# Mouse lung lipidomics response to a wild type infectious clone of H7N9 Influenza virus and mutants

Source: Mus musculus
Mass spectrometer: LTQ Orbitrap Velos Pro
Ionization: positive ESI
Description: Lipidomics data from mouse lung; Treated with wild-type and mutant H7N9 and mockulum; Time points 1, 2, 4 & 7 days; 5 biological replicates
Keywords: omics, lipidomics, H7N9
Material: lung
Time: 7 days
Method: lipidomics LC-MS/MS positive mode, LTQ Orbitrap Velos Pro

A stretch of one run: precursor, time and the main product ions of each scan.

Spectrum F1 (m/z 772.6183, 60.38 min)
183.979 <999>
631.647 <937>
754.679 <107>
713.569 <79>
630.704 <53>
729.517 <42>
712.620 <40>

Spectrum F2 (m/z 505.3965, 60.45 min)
487.408 <999>
460.357 <614>
417.009 <384>
283.031 <328>
488.359 <232>
281.002 <210>
496.533 <210>
469.546 <179>
447.100 <178>
445.362 <145>
415.350 <120>
282.167 <108>
443.346 <104>
375.182 <101>
461.152 <100>
235.265 <98>
459.418 <96>
489.191 <95>
233.206 <95>
365.396 <90>
221.107 <82>
429.429 <76>
417.701 <73>
416.187 <72>
343.231 <72>
442.379 <68>
267.220 <67>
151.142 <64>
389.352 <60>
123.094 <57>
342.090 <57>
379.378 <56>
319.232 <54>
431.664 <54>
222.092 <47>
266.301 <45>

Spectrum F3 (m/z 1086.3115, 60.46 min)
1037.391 <999>
355.075 <667>
429.112 <461>
503.117 <431>
1051.404 <334>
1036.564 <236>
280.994 <214>
1067.946 <175>
747.593 <155>
341.055 <124>
577.209 <111>
697.538 <86>
445.174 <85>
509.381 <78>
371.151 <76>
267.008 <69>
415.160 <48>
459.210 <47>
725.334 <44>
325.022 <43>
1021.191 <43>
815.005 <42>

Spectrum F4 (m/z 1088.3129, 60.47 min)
1039.276 <999>
355.153 <368>
1053.435 <332>
429.075 <286>
1038.420 <224>
356.038 <167>
430.137 <166>
357.097 <164>
503.209 <156>
505.203 <145>
281.114 <123>
431.101 <115>
445.151 <95>
1069.945 <77>
504.230 <77>
371.089 <74>
267.035 <68>
341.053 <67>
282.078 <60>
1052.820 <58>
1027.868 <57>
578.307 <53>
1051.362 <52>
283.116 <48>
325.048 <48>
1070.940 <45>
447.268 <43>

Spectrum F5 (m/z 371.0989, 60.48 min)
195.035 <999>
285.008 <584>
116.967 <354>
355.067 <126>
266.997 <98>
268.948 <85>
299.060 <45>
281.049 <42>

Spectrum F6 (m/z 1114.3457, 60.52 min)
355.159 <999>
356.098 <871>
429.116 <712>
1038.154 <666>
503.126 <508>
1052.294 <465>
281.100 <438>
504.148 <392>
430.107 <349>
341.046 <241>
446.126 <210>
445.132 <206>
578.168 <185>
1069.808 <137>
267.051 <136>
1022.189 <130>
371.095 <125>
372.139 <123>
577.071 <105>
282.095 <96>
593.235 <86>
264.954 <83>
816.320 <73>
326.036 <73>
342.308 <72>
268.008 <66>
519.229 <63>
509.339 <62>
1096.729 <59>
591.653 <58>
791.810 <52>
462.475 <52>
952.739 <51>
296.082 <49>
811.805 <46>
357.036 <43>

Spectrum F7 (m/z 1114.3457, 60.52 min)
355.050 <999>
429.117 <639>
503.076 <626>
1037.291 <505>
281.008 <406>
371.135 <246>
1051.385 <241>
445.105 <225>
1068.866 <223>
341.045 <214>
266.953 <146>
577.253 <112>
325.052 <79>
519.263 <72>
355.939 <53>
248.919 <46>
1069.767 <46>
251.025 <43>
265.052 <42>

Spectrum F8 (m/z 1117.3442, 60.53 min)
355.187 <999>
357.042 <734>
281.164 <722>
1040.449 <675>
429.206 <667>
356.147 <579>
430.150 <445>
503.253 <438>
431.201 <435>
1039.642 <405>
358.094 <397>
504.273 <380>
432.105 <368>
371.175 <357>
506.144 <344>
282.952 <297>
267.056 <290>
282.068 <268>
341.066 <248>
505.175 <207>
818.408 <200>
251.076 <186>
1054.260 <185>
445.255 <161>
579.357 <143>
447.169 <138>
448.289 <126>
521.342 <120>
417.227 <106>
613.737 <105>
467.431 <95>
577.184 <94>
796.932 <85>
372.274 <84>
953.656 <83>
370.117 <80>

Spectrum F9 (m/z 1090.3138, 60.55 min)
1041.185 <999>
1055.319 <282>
356.138 <117>
432.077 <113>
431.013 <84>
357.152 <80>
355.126 <73>
505.299 <73>
504.602 <71>
1039.417 <67>
506.220 <65>
281.226 <60>
503.025 <51>
372.180 <43>
739.681 <42>

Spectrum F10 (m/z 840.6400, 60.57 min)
184.036 <999>
655.632 <902>
780.681 <116>
781.723 <56>

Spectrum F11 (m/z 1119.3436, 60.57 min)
614.764 <999>
357.070 <746>
632.678 <622>
1042.321 <500>
355.106 <405>
956.718 <403>
264.311 <346>
430.166 <321>
633.697 <317>
432.249 <309>
794.801 <288>
1041.183 <270>
431.133 <256>
504.490 <254>
283.156 <253>
506.102 <248>
433.162 <247>
356.056 <227>
429.249 <200>
282.115 <199>
281.107 <190>
957.965 <185>
615.677 <181>
1056.512 <160>
266.936 <159>
1102.990 <151>
341.023 <136>
358.186 <132>
1100.964 <117>
507.248 <110>
342.003 <105>
1031.905 <101>
375.180 <99>
616.883 <96>
1024.463 <96>
343.178 <93>

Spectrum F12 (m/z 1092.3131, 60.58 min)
226.909 <999>
454.087 <884>
1065.655 <880>
1045.473 <843>
769.159 <834>
698.166 <809>
819.546 <808>
276.070 <777>
818.140 <774>
577.573 <700>

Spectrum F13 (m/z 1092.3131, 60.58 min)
1043.339 <999>
1057.276 <779>
1042.646 <323>
357.107 <302>
493.398 <198>
356.154 <181>
580.470 <180>
1074.047 <177>
355.085 <176>
432.177 <143>
449.232 <142>
359.143 <131>
429.098 <128>
430.185 <119>

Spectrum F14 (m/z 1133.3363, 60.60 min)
651.625 <999>
605.703 <723>
1116.163 <656>
628.773 <585>
871.871 <540>
772.538 <523>
835.791 <443>
408.295 <414>
971.064 <399>
1097.922 <331>
627.667 <321>
653.759 <280>
898.141 <280>
540.567 <279>
652.502 <256>
487.494 <251>
1087.849 <243>
827.060 <239>
264.310 <238>
810.783 <237>
1075.028 <237>
549.379 <233>
776.630 <231>
677.610 <219>
754.934 <211>
1019.008 <208>
933.118 <207>
785.769 <193>
355.190 <179>
646.622 <175>
853.610 <174>
630.667 <171>
522.307 <170>
606.860 <159>
597.643 <158>
631.344 <155>

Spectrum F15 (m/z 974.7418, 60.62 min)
956.779 <999>
632.709 <272>
912.049 <104>
957.701 <75>
655.593 <69>
916.690 <68>
939.037 <58>
900.856 <54>
629.457 <52>
551.703 <49>
614.766 <49>
893.850 <45>
942.873 <44>

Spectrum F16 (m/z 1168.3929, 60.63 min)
1069.770 <999>
1070.863 <417>
1068.752 <245>
1013.667 <129>
1008.032 <45>
1014.844 <44>
896.997 <43>

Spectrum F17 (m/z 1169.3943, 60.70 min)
1153.122 <999>
1089.815 <612>
1098.062 <520>
1042.964 <480>
1154.112 <464>
1111.899 <409>
1070.790 <383>
578.322 <325>
1041.896 <321>
897.069 <316>
607.733 <308>
1126.887 <301>
1111.165 <297>
521.519 <286>
1071.909 <275>
1010.135 <270>
675.390 <269>
623.709 <256>
995.022 <239>
1154.933 <230>
1072.893 <229>
411.410 <227>
1043.960 <174>
1029.810 <172>
809.971 <168>
544.673 <164>
1098.733 <138>
1065.344 <132>
1054.632 <124>
1115.827 <119>
1131.309 <117>
1015.657 <115>
944.723 <113>
1138.752 <103>
726.885 <95>
742.709 <94>

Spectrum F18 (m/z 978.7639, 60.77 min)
960.991 <999>
916.008 <703>
599.680 <343>
897.877 <325>
551.602 <322>
961.732 <310>
919.263 <277>
935.327 <258>
403.305 <212>
834.836 <200>
697.547 <193>
946.930 <190>
677.578 <187>
319.360 <172>
783.842 <156>
798.852 <152>
691.140 <142>
836.943 <141>
687.682 <137>
909.821 <136>
293.328 <134>
899.652 <133>
912.083 <126>
828.959 <115>
832.785 <114>
942.851 <114>
693.551 <112>
880.832 <110>
794.773 <109>
694.609 <109>
695.723 <109>
856.210 <107>
605.637 <106>
869.981 <105>
948.219 <105>
316.209 <104>

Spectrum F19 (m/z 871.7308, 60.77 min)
184.072 <999>
688.524 <177>
185.075 <140>
146.981 <121>
730.570 <68>
687.564 <48>
295.778 <48>
339.034 <47>
735.654 <46>
215.015 <45>
269.286 <45>
552.591 <45>
811.802 <45>
647.941 <44>
121.928 <42>
314.890 <41>

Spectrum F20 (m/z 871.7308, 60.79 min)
812.663 <999>
853.813 <606>
688.705 <565>
686.766 <448>
829.640 <349>
811.724 <268>
731.681 <265>
813.634 <201>
854.819 <92>
633.475 <73>
835.786 <63>
184.046 <60>
828.700 <60>
827.861 <60>
730.747 <57>
615.584 <47>
825.960 <46>
579.572 <45>
749.732 <41>
587.506 <41>

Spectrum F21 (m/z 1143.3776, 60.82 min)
1097.785 <999>
1098.869 <396>
1125.174 <155>
1069.779 <108>
952.891 <87>
1085.083 <82>
1067.156 <80>
1126.143 <75>
929.805 <73>
1099.993 <65>
997.701 <63>
996.766 <63>
1111.047 <58>
836.862 <57>
1129.389 <54>
705.759 <53>
1070.769 <50>
875.910 <50>
1113.968 <46>
1096.867 <42>
1022.692 <41>
843.928 <40>

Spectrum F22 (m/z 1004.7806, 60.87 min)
437.226 <999>
986.918 <842>
923.796 <704>
942.079 <594>
959.837 <510>
402.262 <484>
625.559 <479>
969.816 <465>
987.807 <461>
767.467 <401>
863.683 <393>
947.390 <377>
624.542 <374>
681.552 <333>
603.594 <314>
908.129 <307>
662.051 <303>
972.920 <280>
623.094 <278>
986.045 <278>
718.718 <276>
968.948 <270>
823.981 <263>
577.455 <258>
895.242 <248>
814.791 <246>
899.973 <241>
517.735 <233>
806.725 <228>
928.888 <225>
599.468 <225>
829.788 <223>
877.834 <220>
519.527 <215>
605.655 <211>
723.622 <209>

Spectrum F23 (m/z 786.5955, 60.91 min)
184.014 <999>
726.569 <440>
727.575 <174>
731.433 <117>
768.811 <69>
645.690 <59>
602.598 <57>
725.609 <54>
767.747 <46>

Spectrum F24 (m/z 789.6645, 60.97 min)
184.072 <999>
185.076 <244>
186.076 <119>

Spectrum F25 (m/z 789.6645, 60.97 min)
184.042 <999>
605.630 <544>
185.022 <316>
186.020 <174>
772.839 <123>
649.701 <99>
747.605 <68>
771.776 <44>

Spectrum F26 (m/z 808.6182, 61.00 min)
392.307 <999>
417.389 <469>
790.737 <175>
667.705 <129>
749.632 <104>
748.691 <61>
392.970 <59>
390.339 <53>
184.061 <45>

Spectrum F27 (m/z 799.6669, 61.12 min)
184.031 <999>
781.749 <225>
658.637 <151>
739.572 <95>
740.581 <72>

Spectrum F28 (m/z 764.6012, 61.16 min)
184.072 <999>
185.076 <247>
186.076 <104>
294.313 <68>
124.999 <45>

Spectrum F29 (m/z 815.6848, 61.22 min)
184.070 <999>
185.039 <224>
797.801 <172>
796.847 <140>
186.016 <58>

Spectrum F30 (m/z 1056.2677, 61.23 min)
355.126 <999>
445.088 <811>
371.175 <790>
372.176 <554>
446.220 <486>
340.980 <485>
281.105 <480>
429.191 <420>
356.099 <382>
430.212 <373>
267.067 <333>
342.100 <306>
1039.180 <207>
520.214 <203>
519.275 <192>
504.245 <176>
282.057 <170>
251.007 <166>
463.159 <164>
503.212 <137>
325.038 <128>
326.055 <99>
297.166 <95>
268.035 <83>
415.156 <66>
437.244 <60>
881.942 <56>
265.056 <52>
873.686 <50>
327.139 <48>
981.943 <47>
357.010 <45>
668.476 <43>
593.560 <42>
339.177 <42>
416.293 <40>

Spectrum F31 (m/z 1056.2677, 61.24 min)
355.081 <999>
371.102 <975>
445.168 <676>
341.003 <588>
429.073 <484>
281.053 <300>
266.970 <279>
519.213 <275>
324.981 <197>
1037.983 <165>
503.134 <162>
250.955 <105>
297.137 <77>
249.036 <74>
593.295 <59>
326.927 <50>
1039.138 <46>
1020.042 <42>

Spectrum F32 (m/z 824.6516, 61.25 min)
683.660 <999>
184.030 <390>
765.602 <102>
764.675 <42>

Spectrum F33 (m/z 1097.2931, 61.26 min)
1081.022 <999>
1079.870 <635>
835.785 <378>
850.313 <351>
447.288 <275>
943.947 <274>
1037.457 <269>
1054.935 <260>
1010.728 <224>
980.789 <220>
1053.087 <218>
841.882 <206>
327.133 <186>
933.076 <180>
799.824 <180>
319.196 <176>
701.752 <174>
311.303 <173>
953.978 <170>
932.178 <168>
684.723 <168>
983.114 <159>
855.729 <157>
878.842 <155>
1004.519 <150>
637.232 <149>
1009.895 <148>
982.052 <145>
1048.734 <143>
857.881 <143>
912.808 <143>
1022.162 <142>
345.264 <138>
788.588 <136>
621.439 <131>
548.526 <129>

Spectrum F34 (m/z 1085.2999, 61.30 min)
603.572 <999>
1067.072 <711>
371.099 <616>
446.241 <388>
372.171 <326>
445.302 <321>
356.100 <287>
341.038 <272>
429.107 <268>
600.619 <260>
459.297 <219>
629.616 <219>
355.013 <215>
461.281 <207>
601.640 <206>
433.416 <191>
1067.817 <185>
281.096 <170>
430.106 <167>
481.401 <165>
1052.980 <164>
605.630 <162>
1021.880 <160>
577.688 <160>
1024.912 <156>
267.109 <149>
828.587 <142>
282.203 <141>
267.919 <141>
503.237 <140>
1013.183 <135>
902.241 <134>
520.199 <128>
628.731 <128>
747.839 <123>
745.785 <122>

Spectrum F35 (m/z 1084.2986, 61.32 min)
1066.033 <999>
371.132 <810>
355.115 <765>
445.118 <689>
281.116 <460>
628.538 <423>
627.629 <421>
600.530 <356>
429.160 <310>
1067.009 <234>
599.452 <165>
266.948 <158>
503.285 <143>
519.059 <132>
341.079 <124>
727.503 <124>
283.090 <119>
980.034 <116>
752.862 <113>
1023.957 <91>
775.640 <89>
1039.995 <88>
1003.016 <84>
461.344 <83>
970.041 <79>
723.542 <77>
837.965 <76>
862.333 <72>
996.095 <70>
826.681 <70>
817.799 <69>
827.762 <66>
716.627 <65>
580.629 <65>
953.882 <65>
975.321 <63>

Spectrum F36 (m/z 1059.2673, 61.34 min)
577.598 <999>
371.080 <565>
355.136 <562>
357.074 <508>
447.288 <469>
446.188 <448>
356.017 <444>
575.632 <404>
372.181 <387>
433.284 <363>
430.047 <349>
603.708 <347>
429.140 <308>
445.209 <295>
341.050 <275>
448.259 <267>
267.007 <250>
373.120 <250>
268.030 <225>
342.964 <222>
1041.906 <219>
431.210 <213>
327.072 <187>
461.373 <176>
281.058 <170>
342.120 <169>
325.014 <157>
251.057 <146>
521.160 <145>
269.078 <139>
374.107 <137>
283.186 <125>
520.104 <124>
463.365 <119>
522.175 <111>
358.182 <103>

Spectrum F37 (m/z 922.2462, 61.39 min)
237.046 <999>
311.099 <159>
903.898 <144>
355.074 <105>
371.204 <93>
533.215 <92>
904.805 <91>
207.132 <82>
862.850 <79>
863.760 <76>
429.209 <69>
578.634 <67>
459.212 <66>
837.844 <61>
445.241 <59>
385.259 <57>
519.239 <52>
503.175 <43>

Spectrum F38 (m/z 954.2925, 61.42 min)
237.077 <999>
238.079 <287>
239.074 <191>
223.062 <68>
311.095 <45>

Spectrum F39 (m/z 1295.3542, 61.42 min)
1261.378 <999>
355.147 <367>
1260.532 <348>
431.140 <210>
429.155 <159>
1278.919 <132>
668.451 <126>
1103.331 <126>
964.358 <121>
416.137 <81>
1251.867 <77>
503.275 <76>
341.030 <76>
1263.958 <70>
1120.489 <69>
1164.110 <67>
621.559 <63>
504.126 <57>
373.134 <57>
579.082 <55>
1171.740 <51>
317.843 <46>
299.114 <46>
356.106 <41>

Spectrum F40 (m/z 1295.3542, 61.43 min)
1260.242 <999>
429.187 <230>
504.151 <200>
1278.488 <148>
356.150 <100>
415.198 <96>
1277.510 <92>
1221.091 <89>
371.154 <84>
766.783 <67>
815.553 <64>
342.223 <61>
618.536 <59>
445.162 <57>
355.340 <57>
576.557 <50>
282.080 <45>
836.398 <41>
1192.407 <40>
